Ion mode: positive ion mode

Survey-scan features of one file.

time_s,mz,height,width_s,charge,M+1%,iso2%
909,286.923,2.1e1,3,-,-,-
909,313.913,2.0e1,3,-,-,-
909,639.184,1.0e1,5,-,-,-
909,493.446,7.1e0,5,-,-,-
910,245.892,4.3e1,6,-,-,-
910,546.514,2.4e1,5,-,-,-
910,167.996,1.4e1,7,-,-,-
910,111.467,1.1e1,5,-,-,-
910,138.984,3.9e1,11,-,-,-
910,510.517,2.8e1,4,-,-,-
910,565.561,1.9e1,11,-,-,-
910,586.548,1.8e1,5,-,-,-
910,285.917,1.4e1,3,-,-,-
910,449.270,9.1e0,6,-,-,-
910,111.349,5.1e0,4,-,-,-
911,578.572,2.6e1,5,-,-,-
911,592.583,2.6e1,4,-,-,-
911,167.989,1.7e1,5,-,-,-
911,591.573,1.2e1,3,-,-,-
911,590.582,2.7e1,14,-,-,-
911,183.967,1.3e1,5,-,-,-
911,207.023,1.0e1,8,-,-,-
911,101.968,8.1e0,5,-,-,-
912,101.014,3.3e1,21,-,-,-
912,563.544,2.0e1,4,-,-,-
912,602.568,2.0e1,4,-,-,-
912,603.566,1.5e1,3,-,-,-
912,153.136,5.2e0,3,-,-,-
912,538.541,3.6e1,8,-,-,-
912,618.610,2.4e1,4,-,-,-
913,534.516,2.7e1,8,-,-,-
913,568.585,2.4e1,6,-,-,-
913,535.512,1.8e1,3,-,-,-
913,690.694,1.7e1,5,-,-,-
913,532.505,1.7e1,6,-,-,-
913,485.303,1.4e1,6,-,-,-
913,577.574,1.2e1,4,-,-,-
913,497.480,8.1e0,6,-,-,-
913,654.728,8.1e0,5,-,-,-
913,149.033,1.2e1,7,-,-,-
914,582.593,2.3e1,4,-,-,-
914,137.972,2.1e1,14,-,-,-
914,715.197,1.9e1,12,-,-,-
914,172.994,1.1e1,5,-,-,-
914,112.983,9.8e0,4,-,-,-
914,111.759,8.1e0,4,-,-,-
914,111.896,6.1e0,5,-,-,-
914,165.999,4.2e1,14,-,-,-
914,562.553,3.2e1,5,-,-,-
914,540.558,2.6e1,4,-,-,-
914,660.648,2.0e1,4,-,-,-
915,117.966,2.4e1,35,-,-,-
915,241.893,1.8e1,2,-,-,-
915,103.964,1.8e1,10,-,-,-
915,551.535,1.8e1,6,-,-,-
915,183.972,1.2e1,4,-,-,-
915,507.280,4.1e1,4,-,-,-
915,536.528,3.5e1,6,-,-,-
915,560.526,3.0e1,12,-,-,-
915,648.662,2.9e1,10,-,-,-
915,506.468,1.7e1,4,-,-,-
915,621.619,1.6e1,7,-,-,-
915,102.510,1.3e1,6,-,-,-
915,539.207,7.4e0,6,-,-,-
915,314.919,7.3e0,6,-,-,-
916,524.527,3.6e1,8,1,36,-
916,538.549,3.5e1,7,-,-,-
916,526.533,3.0e1,3,-,-,-
916,572.529,1.8e1,4,-,-,-
916,558.515,1.7e1,4,-,-,-
916,600.555,1.5e1,5,-,-,-
916,622.635,2.9e1,3,-,-,-
916,546.508,2.5e1,5,-,-,-
916,537.545,2.0e1,5,-,-,-
916,630.600,1.5e1,5,-,-,-
916,101.974,1.1e1,3,-,-,-
916,467.272,1.1e1,3,-,-,-
917,146.990,2.7e1,12,-,-,-
917,634.645,2.6e1,8,-,-,-
917,494.489,2.1e1,4,-,-,-
917,470.496,1.4e1,6,-,-,-
917,578.565,3.5e1,3,-,-,-
917,512.525,2.9e1,7,-,-,-
917,520.500,2.8e1,4,-,-,-
917,644.628,2.5e1,6,-,-,-
917,110.019,2.3e1,4,-,-,-
917,553.562,2.1e1,5,-,-,-
917,567.575,1.8e1,6,-,-,-
917,579.576,1.4e1,5,-,-,-
917,511.533,1.0e1,5,-,-,-
917,638.314,5.1e0,4,-,-,-
918,576.567,3.1e1,4,-,-,-
918,582.604,3.0e1,10,-,-,-
918,256.919,2.7e1,11,-,-,-
918,100.963,1.9e1,5,-,-,-
918,124.965,1.3e1,6,-,-,-
918,113.523,1.2e1,9,-,-,-
918,470.468,1.0e1,4,-,-,-
918,284.917,4.0e1,5,-,-,-
918,572.536,2.2e1,5,-,-,-
918,539.553,2.1e1,3,-,-,-
918,371.110,2.0e1,4,-,-,-
918,514.536,1.5e1,4,-,-,-
918,136.026,1.4e1,8,-,-,-
918,555.571,1.3e1,4,-,-,-
918,178.995,1.2e1,5,-,-,-
919,550.543,3.9e1,12,-,-,-
919,590.570,2.7e1,5,1,56,-
919,631.601,1.0e1,5,-,-,-
919,284.923,4.2e1,6,-,-,-
919,676.683,2.0e1,6,-,-,-
919,494.840,1.8e1,4,-,-,-
919,690.692,1.5e1,5,-,-,-
920,526.549,2.9e1,6,1,38,-
920,624.657,2.8e1,7,-,-,-
920,537.525,2.0e1,8,-,-,-
920,140.965,1.8e1,5,-,-,-
920,480.469,1.8e1,5,-,-,-
920,703.663,1.5e1,5,-,-,-
920,341.911,1.2e1,3,-,-,-
920,112.974,1.1e1,6,-,-,-
920,564.562,4.3e1,7,-,-,-
920,650.675,3.1e1,4,-,-,-
920,498.528,2.4e1,6,-,-,-
920,523.514,2.2e1,7,-,-,-
920,660.636,1.9e1,4,-,-,-
920,484.502,1.9e1,4,-,-,-
920,113.973,1.4e1,5,-,-,-
921,145.961,4.5e1,26,-,-,-
921,245.892,4.3e1,4,-,-,-
921,568.581,3.9e1,4,-,-,-
921,313.287,3.4e1,7,-,-,-
921,616.592,2.4e1,11,-,-,-
921,716.221,1.1e1,5,-,-,-
921,620.613,3.7e1,6,-,-,-
921,580.593,3.6e1,8,-,-,-
921,554.578,3.5e1,5,-,-,-
921,482.483,2.2e1,4,-,-,-
921,167.995,2.0e1,3,-,-,-
921,678.682,1.7e1,4,-,-,-
921,561.528,1.5e1,10,-,-,-
921,601.555,1.1e1,6,-,-,-
921,928.278,1.1e1,7,-,-,-
922,546.514,2.9e1,6,-,-,-
922,454.444,1.5e1,4,-,-,-
922,136.030,1.5e1,4,-,-,-
922,681.705,1.2e1,4,-,-,-
922,457.359,1.6e1,3,-,-,-
922,665.699,1.3e1,5,-,-,-
922,247.890,1.3e1,5,-,-,-
922,516.463,1.0e1,5,-,-,-
922,105.961,9.0e0,5,-,-,-
923,536.520,4.3e1,5,-,-,-
923,606.611,4.1e1,7,-,-,-
923,548.526,3.8e1,22,-,-,-
923,520.487,3.2e1,5,-,-,-
923,610.634,3.2e1,3,-,-,-
923,588.564,2.6e1,4,-,-,-
923,649.644,1.7e1,10,-,-,-
923,567.587,1.7e1,4,-,-,-
923,637.326,1.1e1,3,-,-,-
923,452.414,9.1e0,3,-,-,-
923,338.359,3.2e1,12,-,-,-
923,572.531,1.8e1,4,-,-,-
923,224.998,1.4e1,4,-,-,-
923,170.103,1.2e1,6,-,-,-
923,641.585,1.0e1,5,-,-,-
924,538.542,4.4e1,6,-,-,-
924,536.538,3.7e1,3,-,-,-
924,110.024,2.2e1,9,-,-,-
924,595.613,2.0e1,9,-,-,-
924,555.582,1.6e1,9,-,-,-
924,716.688,1.0e1,4,-,-,-
924,608.603,3.0e1,4,-,-,-
924,522.508,2.9e1,4,-,-,-
924,146.985,2.9e1,5,-,-,-
924,624.650,2.5e1,7,-,-,-
924,549.537,1.6e1,7,-,-,-
924,156.993,1.2e1,3,-,-,-
924,109.525,1.0e1,4,-,-,-
925,648.649,3.1e1,5,-,-,-
925,672.638,2.3e1,6,-,-,-
925,586.559,2.1e1,8,-,-,-
925,563.538,1.8e1,5,-,-,-
925,541.563,1.5e1,5,-,-,-
925,601.549,1.2e1,4,-,-,-
925,142.997,3.1e1,13,-,-,-
925,588.548,2.6e1,6,-,-,-
925,406.352,1.0e1,4,-,-,-
926,592.591,4.4e1,6,1,49,-
926,245.882,3.8e1,5,-,-,-
926,596.618,3.6e1,5,-,-,-
926,165.995,3.5e1,5,-,-,-
926,534.512,3.2e1,10,-,-,-
926,621.613,2.5e1,9,-,-,-
926,647.631,2.0e1,3,-,-,-
926,645.626,1.7e1,4,-,-,-
926,478.454,1.1e1,8,-,-,-
926,662.659,2.5e1,7,-,-,-
926,630.602,2.2e1,8,-,-,-
926,114.018,2.0e1,7,-,-,-
926,483.470,1.3e1,5,-,-,-
926,102.511,1.3e1,12,-,-,-
927,566.576,4.4e1,12,-,-,-
927,604.596,3.9e1,8,-,-,-
927,692.677,2.4e1,4,-,-,-
927,506.492,1.9e1,4,-,-,-
927,166.000,3.0e1,5,-,-,-
927,623.637,2.0e1,5,-,-,-
927,149.034,9.1e0,8,-,-,-
928,532.491,2.0e1,5,-,-,-
928,671.644,1.0e1,3,-,-,-
928,124.968,1.0e1,9,-,-,-
928,110.976,8.1e0,9,-,-,-
928,585.621,5.6e0,5,-,-,-
928,590.574,3.9e1,11,-,-,-
928,563.558,3.0e1,4,-,-,-
928,539.538,2.7e1,8,-,-,-
928,484.481,2.5e1,4,-,-,-
928,638.666,2.2e1,7,-,-,-
928,535.519,1.8e1,5,-,-,-
928,286.910,1.6e1,6,-,-,-
928,124.091,8.1e0,6,-,-,-
928,154.969,6.9e0,5,-,-,-
929,338.353,4.1e1,4,-,-,-
929,634.635,3.4e1,4,-,-,-
929,537.533,2.1e1,4,-,-,-
929,666.677,2.0e1,3,-,-,-
929,182.196,1.4e1,18,-,-,-
929,639.177,1.3e1,3,-,-,-
930,245.889,3.9e1,8,-,-,-
930,146.987,3.0e1,8,-,-,-
930,100.963,1.5e1,6,-,-,-
930,690.678,1.5e1,4,-,-,-
930,241.890,1.3e1,4,-,-,-
930,557.487,8.1e0,8,-,-,-
930,610.627,2.8e1,4,-,-,-
930,624.661,2.7e1,4,-,-,-
930,102.130,2.5e1,8,-,-,-
930,183.971,1.6e1,5,-,-,-
930,113.524,1.4e1,9,-,-,-
931,632.623,4.1e1,10,-,-,-
931,508.494,3.4e1,8,-,-,-
931,591.569,2.4e1,6,-,-,-
931,595.622,2.0e1,5,-,-,-
931,545.487,1.4e1,6,-,-,-
931,500.528,1.1e1,5,-,-,-
931,619.448,7.1e0,6,-,-,-
931,589.548,1.7e1,7,-,-,-
932,560.527,3.3e1,4,-,-,-
932,496.501,2.9e1,5,-,-,-
932,567.581,2.7e1,7,-,-,-
932,691.688,1.4e1,6,-,-,-
932,712.690,9.1e0,4,-,-,-
932,481.481,5.1e0,5,-,-,-
932,538.550,4.6e1,7,-,-,-
932,608.629,4.0e1,4,-,-,-
932,284.923,3.9e1,5,-,-,-
932,648.645,2.7e1,3,-,-,-
932,217.110,7.2e0,4,-,-,-
933,582.610,3.1e1,7,-,-,-
933,662.656,2.5e1,2,-,-,-
933,604.584,4.4e1,10,-,-,-
933,567.569,2.5e1,4,-,-,-
933,484.490,2.3e1,4,-,-,-
933,605.598,2.2e1,15,-,-,-
933,480.473,1.6e1,5,-,-,-
933,285.920,1.1e1,8,-,-,-
934,540.554,4.3e1,5,-,-,-
934,101.512,3.1e1,21,-,-,-
934,498.517,2.1e1,5,-,-,-
934,117.965,1.6e1,5,-,-,-
934,478.441,1.1e1,7,-,-,-
934,538.541,4.5e1,3,-,-,-
934,606.609,4.1e1,4,-,-,-
934,676.674,3.1e1,4,-,-,-
934,663.667,2.3e1,4,-,-,-
934,607.595,1.9e1,6,-,-,-
934,927.247,1.8e1,6,-,-,-
934,103.961,1.7e1,5,-,-,-
934,649.662,1.6e1,7,-,-,-
934,507.286,1.4e1,6,-,-,-
934,637.321,1.3e1,9,-,-,-
934,667.678,1.1e1,4,-,-,-
935,618.611,4.2e1,5,-,-,-
935,634.639,3.8e1,3,-,-,-
935,562.541,3.7e1,9,-,-,-
935,524.533,3.5e1,4,-,-,-
935,600.574,1.9e1,5,-,-,-
935,215.136,1.0e1,5,-,-,-
935,636.657,4.6e1,14,-,-,-
935,588.560,3.9e1,9,-,-,-
935,101.012,2.2e1,10,-,-,-
935,103.954,1.3e1,3,-,-,-
935,469.467,6.1e0,6,-,-,-
935,491.436,6.1e0,5,-,-,-
936,256.925,1.8e1,3,-,-,-
936,481.458,1.1e1,5,-,-,-
936,136.024,8.3e0,4,-,-,-
936,622.633,3.7e1,8,1,64,-
936,145.968,3.3e1,5,-,-,-
936,582.597,3.3e1,3,-,-,-
936,523.513,2.7e1,5,-,-,-
936,635.649,2.7e1,4,-,-,-
936,520.501,2.6e1,5,-,-,-
936,607.615,2.6e1,4,-,-,-
936,165.998,2.3e1,15,-,-,-
936,601.558,1.7e1,6,-,-,-
936,598.631,1.7e1,4,-,-,-
936,516.466,8.6e0,6,-,-,-
936,543.488,8.1e0,4,-,-,-
936,399.329,7.0e0,4,-,-,-
937,648.657,4.3e1,6,-,-,-
937,608.624,3.8e1,2,-,-,-
937,656.618,2.2e1,8,-,-,-
937,114.021,1.5e1,8,-,-,-
937,726.719,8.1e0,3,-,-,-
937,146.987,3.1e1,4,-,-,-
937,649.648,1.7e1,7,-,-,-
937,707.767,7.1e0,5,-,-,-
937,791.239,6.1e0,5,-,-,-
937,929.298,5.1e0,3,-,-,-
938,574.543,3.1e1,9,-,-,-
938,630.609,3.0e1,9,-,-,-
938,616.601,2.9e1,8,-,-,-
938,688.677,2.5e1,3,-,-,-
938,652.669,2.4e1,3,-,-,-
938,472.497,7.9e0,5,-,-,-
938,111.285,6.1e0,4,-,-,-
938,662.670,3.8e1,6,-,-,-
938,532.496,2.3e1,7,-,-,-
938,609.613,2.2e1,5,-,-,-
939,689.695,1.7e1,3,-,-,-
939,516.455,1.0e1,4,-,-,-
939,650.654,3.5e1,5,-,-,-
939,245.893,3.2e1,9,-,-,-
939,623.627,2.2e1,4,-,-,-
939,521.489,1.2e1,3,-,-,-
939,717.217,1.0e1,4,-,-,-
940,553.556,3.2e1,9,-,-,-
940,563.544,3.1e1,8,-,-,-
940,102.134,2.3e1,6,-,-,-
940,621.623,2.1e1,6,-,-,-
940,453.797,1.9e1,7,-,-,-
940,273.174,1.7e1,6,-,-,-
940,561.525,1.6e1,5,-,-,-
940,429.426,1.2e1,7,-,-,-
940,701.640,1.1e1,6,-,-,-
940,407.337,3.9e1,6,-,-,-
940,605.583,2.8e1,4,-,-,-
940,492.466,1.4e1,8,-,-,-
940,504.453,9.9e0,6,-,-,-
940,178.993,8.1e0,4,-,-,-
941,636.648,3.6e1,6,-,-,-
941,629.581,2.0e1,6,-,-,-
941,413.272,1.5e1,6,-,-,-
941,100.960,7.3e0,4,-,-,-
941,616.587,3.7e1,4,-,-,-
941,145.962,3.6e1,11,-,-,-
941,577.558,2.9e1,7,-,-,-
941,575.550,2.7e1,8,-,-,-
941,244.903,1.5e1,6,-,-,-
941,185.991,8.1e0,5,-,-,-
941,172.994,5.1e0,3,-,-,-
942,510.505,3.2e1,6,-,-,-
942,560.538,3.1e1,5,-,-,-
942,596.635,3.0e1,6,-,-,-
942,678.708,2.5e1,7,-,-,-
942,673.663,2.1e1,5,-,-,-
942,273.267,1.9e1,4,-,-,-
942,558.519,1.8e1,8,-,-,-
942,671.625,1.4e1,6,-,-,-
942,615.580,1.3e1,4,-,-,-
942,507.271,1.1e1,3,-,-,-
942,102.093,1.1e1,5,-,-,-
942,608.615,4.6e1,4,-,-,-
942,927.256,2.1e1,11,-,-,-
942,532.487,2.1e1,5,-,-,-
942,497.496,1.7e1,4,-,-,-
942,156.999,1.4e1,5,-,-,-
942,124.090,1.2e1,4,-,-,-
942,105.962,1.0e1,4,-,-,-
943,582.598,4.5e1,2,-,-,-
943,496.498,3.0e1,9,-,-,-
943,506.481,1.9e1,7,-,-,-
943,665.688,1.7e1,7,-,-,-
943,530.472,1.7e1,3,-,-,-
943,611.632,1.6e1,5,-,-,-
943,385.360,1.1e1,5,-,-,-
943,170.101,9.7e0,6,-,-,-
943,215.133,9.1e0,4,-,-,-
943,588.564,3.9e1,10,-,-,-
943,540.562,3.6e1,4,-,-,-
943,586.551,2.3e1,6,-,-,-
943,115.971,1.9e1,9,-,-,-
943,535.525,1.7e1,3,-,-,-
943,138.980,1.6e1,3,-,-,-
943,519.482,1.5e1,5,-,-,-
943,286.922,1.3e1,4,-,-,-
943,717.715,1.2e1,4,-,-,-
